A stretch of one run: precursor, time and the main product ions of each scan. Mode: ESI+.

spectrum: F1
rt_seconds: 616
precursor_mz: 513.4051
peaks:
- [268.995, 100]
- [186.996, 60]
- [104.994, 58]
- [418.370, 43]
- [510.346, 42]
- [371.166, 36]
- [346.787, 35]
- [266.890, 34]
- [268.964, 32]
- [437.185, 32]
- [510.764, 32]
- [199.189, 32]
- [422.721, 32]
- [428.308, 32]

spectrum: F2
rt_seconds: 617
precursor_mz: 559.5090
peaks:
- [557.443, 100]
- [519.260, 16]
- [133.943, 12]
- [322.934, 12]
- [91.954, 11]
- [133.086, 11]
- [410.251, 11]
- [244.956, 11]
- [213.230, 10]
- [236.990, 10]
- [101.029, 10]
- [518.967, 10]
- [104.989, 10]
- [393.880, 10]

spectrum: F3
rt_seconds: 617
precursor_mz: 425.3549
peaks:
- [381.278, 100]
- [359.016, 94]
- [376.221, 90]
- [344.232, 88]
- [423.325, 88]
- [202.062, 86]
- [385.184, 86]
- [255.143, 78]
- [305.116, 78]
- [349.242, 78]
- [185.900, 74]
- [142.948, 68]
- [235.141, 66]
- [315.120, 66]

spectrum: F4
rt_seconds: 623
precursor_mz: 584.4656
peaks:
- [282.283, 100]
- [299.307, 58]
- [519.250, 40]
- [545.903, 29]
- [283.298, 28]
- [538.583, 27]
- [285.292, 26]
- [233.126, 25]
- [371.809, 25]
- [406.241, 25]
- [283.267, 24]
- [231.130, 23]
- [254.994, 23]
- [363.176, 22]

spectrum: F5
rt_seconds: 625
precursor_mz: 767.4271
peaks:
- [685.435, 100]
- [686.439, 36]
- [687.447, 22]
- [102.124, 11]
- [685.574, 8]
- [526.349, 7]
- [199.175, 7]
- [108.079, 6]
- [175.126, 6]
- [520.272, 6]
- [684.336, 6]
- [548.368, 6]
- [65.058, 6]
- [512.252, 6]

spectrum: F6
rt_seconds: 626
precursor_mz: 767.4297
peaks:
- [685.440, 100]
- [686.445, 56]
- [687.448, 22]
- [102.127, 15]
- [519.258, 9]
- [686.597, 8]
- [252.972, 6]
- [133.079, 6]
- [461.321, 5]
- [574.356, 5]
- [583.172, 5]
- [617.108, 5]
- [688.454, 5]
- [437.273, 5]

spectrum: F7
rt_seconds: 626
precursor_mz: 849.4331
peaks:
- [685.438, 100]
- [686.443, 84]
- [104.992, 23]
- [186.999, 12]
- [686.527, 9]
- [687.443, 9]
- [117.092, 8]
- [186.130, 8]
- [668.543, 8]
- [711.453, 7]
- [165.208, 7]
- [705.423, 7]
- [188.138, 7]
- [362.415, 7]

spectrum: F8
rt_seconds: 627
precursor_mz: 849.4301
peaks:
- [685.439, 100]
- [686.443, 45]
- [186.999, 13]
- [687.448, 12]
- [688.472, 6]
- [214.156, 5]
- [686.363, 5]
- [104.993, 5]
- [450.302, 5]
- [230.964, 4]
- [188.144, 4]
- [621.286, 4]
- [186.131, 4]
- [232.205, 4]

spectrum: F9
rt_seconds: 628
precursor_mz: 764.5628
peaks:
- [685.440, 100]
- [686.444, 47]
- [102.127, 12]
- [687.440, 7]
- [269.005, 6]
- [175.126, 4]
- [104.993, 4]
- [333.218, 4]
- [329.118, 4]
- [630.100, 4]
- [704.437, 4]
- [556.137, 3]
- [299.344, 3]
- [552.023, 3]

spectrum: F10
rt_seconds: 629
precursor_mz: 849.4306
peaks:
- [685.439, 100]
- [686.440, 38]
- [687.442, 12]
- [186.998, 7]
- [688.456, 5]
- [686.543, 4]
- [104.994, 3]
- [685.888, 3]
- [687.654, 3]
- [461.220, 2]
- [417.978, 2]
- [596.955, 2]
- [182.194, 2]
- [685.643, 2]

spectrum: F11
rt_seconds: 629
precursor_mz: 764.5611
peaks:
- [685.440, 100]
- [686.441, 37]
- [102.129, 19]
- [104.995, 6]
- [687.436, 5]
- [269.008, 4]
- [356.066, 3]
- [187.001, 3]
- [658.613, 3]
- [250.003, 3]
- [357.061, 3]
- [687.657, 3]
- [267.783, 2]
- [631.189, 2]

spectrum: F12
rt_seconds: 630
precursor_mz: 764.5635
peaks:
- [685.441, 100]
- [686.445, 48]
- [102.127, 12]
- [687.442, 9]
- [269.002, 7]
- [214.127, 3]
- [687.559, 2]
- [519.262, 2]
- [190.945, 2]
- [351.160, 2]
- [685.997, 2]
- [704.446, 2]
- [636.275, 2]
- [172.986, 2]

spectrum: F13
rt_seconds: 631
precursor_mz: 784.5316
peaks:
- [122.098, 100]
- [187.000, 18]
- [123.099, 17]
- [119.059, 16]
- [269.003, 12]
- [266.900, 11]
- [121.090, 10]
- [457.992, 10]
- [228.997, 9]
- [270.015, 9]
- [512.905, 9]
- [664.455, 9]
- [227.197, 8]
- [251.051, 8]

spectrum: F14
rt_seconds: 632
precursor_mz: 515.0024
peaks:
- [187.000, 100]
- [269.004, 64]
- [104.994, 52]
- [184.891, 12]
- [266.896, 6]
- [187.999, 4]
- [271.006, 4]
- [189.001, 4]
- [270.005, 4]
- [178.058, 3]
- [133.092, 3]
- [241.114, 3]
- [128.952, 3]
- [105.020, 3]

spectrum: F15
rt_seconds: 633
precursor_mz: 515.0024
peaks:
- [187.000, 100]
- [269.005, 41]
- [104.994, 35]
- [184.894, 10]
- [270.007, 7]
- [188.005, 6]
- [184.986, 4]
- [266.896, 4]
- [271.017, 3]
- [351.004, 3]
- [205.012, 2]
- [268.297, 2]
- [513.413, 2]
- [348.905, 2]

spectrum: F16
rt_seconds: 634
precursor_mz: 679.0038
peaks:
- [269.005, 100]
- [187.000, 58]
- [495.275, 51]
- [551.339, 39]
- [663.463, 30]
- [607.400, 29]
- [664.466, 18]
- [552.343, 17]
- [496.276, 15]
- [608.405, 13]
- [104.993, 12]
- [439.212, 11]
- [433.017, 9]
- [270.008, 8]

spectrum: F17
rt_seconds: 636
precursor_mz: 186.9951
peaks:
- [104.994, 100]
- [174.126, 11]
- [105.999, 10]
- [74.877, 10]
- [185.120, 8]
- [171.101, 8]
- [172.120, 8]
- [170.095, 8]
- [51.902, 7]
- [173.125, 7]

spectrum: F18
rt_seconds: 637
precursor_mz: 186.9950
peaks:
- [104.992, 100]
- [115.055, 16]
- [160.115, 10]
- [171.107, 8]
- [172.113, 8]
- [174.126, 7]
- [174.111, 6]
- [106.000, 6]
- [142.069, 6]
- [114.952, 6]
- [145.079, 6]
- [171.081, 5]
- [172.993, 5]
- [147.103, 4]

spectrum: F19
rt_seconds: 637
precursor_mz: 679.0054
peaks:
- [269.002, 100]
- [186.998, 49]
- [433.006, 14]
- [104.993, 12]
- [270.007, 8]
- [351.007, 4]
- [188.002, 3]
- [495.271, 2]
- [348.893, 2]
- [271.006, 2]
- [266.896, 2]
- [434.009, 2]
- [607.401, 2]
- [608.393, 2]

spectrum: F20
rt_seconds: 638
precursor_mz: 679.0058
peaks:
- [269.002, 100]
- [186.997, 68]
- [104.992, 14]
- [433.006, 9]
- [270.004, 8]
- [351.003, 6]
- [188.000, 4]
- [266.896, 3]
- [348.896, 2]
- [551.329, 2]
- [607.397, 2]
- [495.263, 2]
- [434.011, 2]
- [439.212, 2]

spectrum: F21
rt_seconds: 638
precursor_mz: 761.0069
peaks:
- [269.002, 100]
- [186.999, 46]
- [433.007, 22]
- [270.006, 9]
- [351.001, 8]
- [515.011, 7]
- [104.993, 5]
- [271.004, 4]
- [348.895, 3]
- [434.008, 3]
- [430.899, 2]
- [594.899, 2]
- [266.896, 2]
- [352.011, 2]

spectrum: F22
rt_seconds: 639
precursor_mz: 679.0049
peaks:
- [269.002, 100]
- [186.997, 67]
- [104.992, 14]
- [433.005, 10]
- [270.005, 8]
- [351.005, 5]
- [188.001, 3]
- [271.002, 3]
- [515.011, 3]
- [266.896, 2]
- [348.897, 2]
- [551.330, 2]
- [495.269, 2]
- [552.334, 2]

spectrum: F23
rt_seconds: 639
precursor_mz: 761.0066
peaks:
- [269.002, 100]
- [186.998, 47]
- [433.008, 16]
- [270.007, 8]
- [351.003, 6]
- [104.993, 6]
- [515.008, 4]
- [434.011, 4]
- [348.900, 3]
- [430.901, 2]
- [516.010, 2]
- [362.958, 2]
- [188.002, 2]
- [189.007, 2]

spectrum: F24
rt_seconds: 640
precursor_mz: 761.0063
peaks:
- [269.001, 100]
- [186.997, 36]
- [433.007, 17]
- [270.007, 9]
- [104.992, 8]
- [515.010, 8]
- [351.003, 7]
- [266.892, 4]
- [434.015, 3]
- [348.933, 3]
- [362.963, 2]
- [348.905, 2]
- [512.910, 2]
- [364.962, 1]

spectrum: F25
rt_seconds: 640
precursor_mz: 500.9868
peaks:
- [186.998, 100]
- [104.992, 52]
- [268.999, 28]
- [172.981, 22]
- [254.984, 21]
- [184.888, 5]
- [188.001, 5]
- [255.073, 5]
- [270.000, 5]
- [154.061, 4]
- [162.946, 4]
- [175.047, 4]
- [266.994, 4]
- [257.961, 4]

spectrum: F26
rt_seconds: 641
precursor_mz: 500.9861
peaks:
- [186.998, 100]
- [104.992, 55]
- [269.003, 34]
- [172.981, 14]
- [254.985, 8]
- [188.000, 8]
- [182.901, 4]
- [422.868, 4]
- [420.972, 4]
- [266.991, 4]
- [262.945, 4]
- [356.983, 4]
- [284.946, 3]
- [235.164, 3]

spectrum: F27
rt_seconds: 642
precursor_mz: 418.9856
peaks:
- [104.992, 100]
- [186.997, 85]
- [269.000, 30]
- [172.983, 26]
- [254.989, 24]
- [274.976, 14]
- [189.006, 11]
- [280.915, 11]
- [338.954, 10]
- [105.993, 10]
- [188.010, 9]
- [163.888, 9]
- [262.974, 9]
- [90.970, 8]

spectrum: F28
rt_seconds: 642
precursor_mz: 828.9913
peaks:
- [269.001, 100]
- [186.999, 34]
- [254.985, 23]
- [433.002, 21]
- [502.970, 17]
- [104.992, 14]
- [515.002, 12]
- [500.993, 12]
- [344.986, 11]
- [418.993, 11]
- [269.998, 11]
- [420.975, 10]
- [480.970, 9]
- [203.809, 8]

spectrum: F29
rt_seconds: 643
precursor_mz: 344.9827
peaks:
- [104.992, 100]
- [262.982, 44]
- [198.989, 13]
- [180.976, 12]
- [263.986, 12]
- [260.962, 10]
- [184.889, 8]
- [198.955, 7]
- [222.214, 7]
- [320.262, 7]
- [50.962, 7]
- [61.063, 6]
- [159.876, 6]
- [261.782, 6]

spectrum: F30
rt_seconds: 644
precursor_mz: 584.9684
peaks:
- [262.983, 100]
- [420.967, 96]
- [338.970, 78]
- [356.974, 49]
- [104.991, 43]
- [344.983, 32]
- [187.000, 18]
- [274.985, 18]
- [339.973, 17]
- [421.972, 15]
- [280.998, 15]
- [263.980, 14]
- [256.969, 14]
- [180.980, 14]

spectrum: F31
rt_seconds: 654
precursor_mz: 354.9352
peaks:
- [98.973, 100]
- [272.937, 90]
- [290.950, 81]
- [290.975, 31]
- [274.939, 29]
- [270.941, 22]
- [232.894, 20]
- [274.971, 17]
- [289.931, 17]
- [134.996, 16]
- [172.875, 16]
- [268.908, 16]
- [200.969, 15]
- [292.990, 15]

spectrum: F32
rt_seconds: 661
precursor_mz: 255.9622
peaks:
- [132.958, 100]
- [173.960, 56]
- [191.974, 49]
- [114.948, 48]
- [150.970, 44]
- [155.975, 44]
- [142.954, 40]
- [131.949, 28]
- [158.939, 28]
- [149.961, 20]
- [151.965, 19]
- [192.975, 19]
- [173.985, 18]
- [111.986, 17]

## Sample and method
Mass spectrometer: impact
Sample: material: sea surface water; extract: carbon solid-phase filter; method: injection 20 uL
Title: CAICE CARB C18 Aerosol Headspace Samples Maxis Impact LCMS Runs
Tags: CAICE
